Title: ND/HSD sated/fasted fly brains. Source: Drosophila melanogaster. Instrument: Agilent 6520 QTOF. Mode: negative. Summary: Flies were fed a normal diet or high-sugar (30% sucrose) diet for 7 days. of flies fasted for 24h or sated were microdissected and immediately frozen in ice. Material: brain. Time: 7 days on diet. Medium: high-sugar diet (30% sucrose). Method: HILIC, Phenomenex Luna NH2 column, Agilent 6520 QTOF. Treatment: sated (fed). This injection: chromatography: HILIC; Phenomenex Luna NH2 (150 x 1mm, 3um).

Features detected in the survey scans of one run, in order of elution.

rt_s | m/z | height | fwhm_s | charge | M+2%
598 | 163.999 | 2.2e3 | 23 | - | -
598 | 181.965 | 1.3e3 | 28 | - | -
598 | 193.053 | 9.8e2 | 5 | - | -
601 | 210.926 | 1.2e3 | 5 | - | -
602 | 288.908 | 9.9e2 | 49 | - | -
602 | 156.950 | 9.5e2 | 17 | - | -
606 | 177.040 | 9.2e2 | 5 | - | -
606 | 997.015 | 8.0e2 | 24 | - | -
608 | 319.953 | 7.6e2 | 9 | - | -
609 | 233.044 | 1.1e3 | 32 | - | -
609 | 270.881 | 9.5e2 | 32 | - | -
609 | 288.906 | 8.4e2 | 12 | - | -
610 | 210.920 | 1.2e3 | 13 | - | -
611 | 258.920 | 1.2e3 | 14 | - | -
614 | 890.967 | 1.6e3 | 29 | 2 | -
614 | 115.077 | 9.2e2 | 44 | - | -
615 | 193.053 | 1.1e3 | 32 | - | -
617 | 877.958 | 8.2e2 | 29 | - | -
618 | 234.920 | 1.0e3 | 8 | - | -
618 | 292.890 | 9.3e2 | 29 | - | -
619 | 1000.924 | 2.2e3 | 5 | - | -
619 | 691.974 | 1.5e3 | 4 | - | -
619 | 794.008 | 1.4e3 | 9 | - | -
619 | 958.972 | 9.9e2 | 6 | - | -
619 | 120.038 | 9.2e2 | 9 | - | -
621 | 174.955 | 1.4e3 | 51 | - | -
621 | 203.022 | 1.2e3 | 7 | - | -
621 | 877.456 | 1.2e3 | 29 | 1 | -
622 | 118.051 | 1.0e3 | 25 | - | -
622 | 233.048 | 9.7e2 | 7 | - | -
624 | 876.954 | 1.5e3 | 28 | - | -
625 | 875.944 | 9.1e2 | 24 | 2 | -
625 | 199.169 | 8.6e2 | 40 | - | -
626 | 263.032 | 1.0e3 | 17 | - | -
627 | 313.112 | 2.7e3 | 20 | - | -
627 | 227.068 | 9.9e2 | 11 | - | -
627 | 131.082 | 7.6e2 | 13 | - | -
628 | 183.017 | 2.6e3 | 24 | - | -
628 | 329.088 | 2.3e3 | 20 | 1 | -
628 | 319.026 | 1.2e3 | 22 | - | -
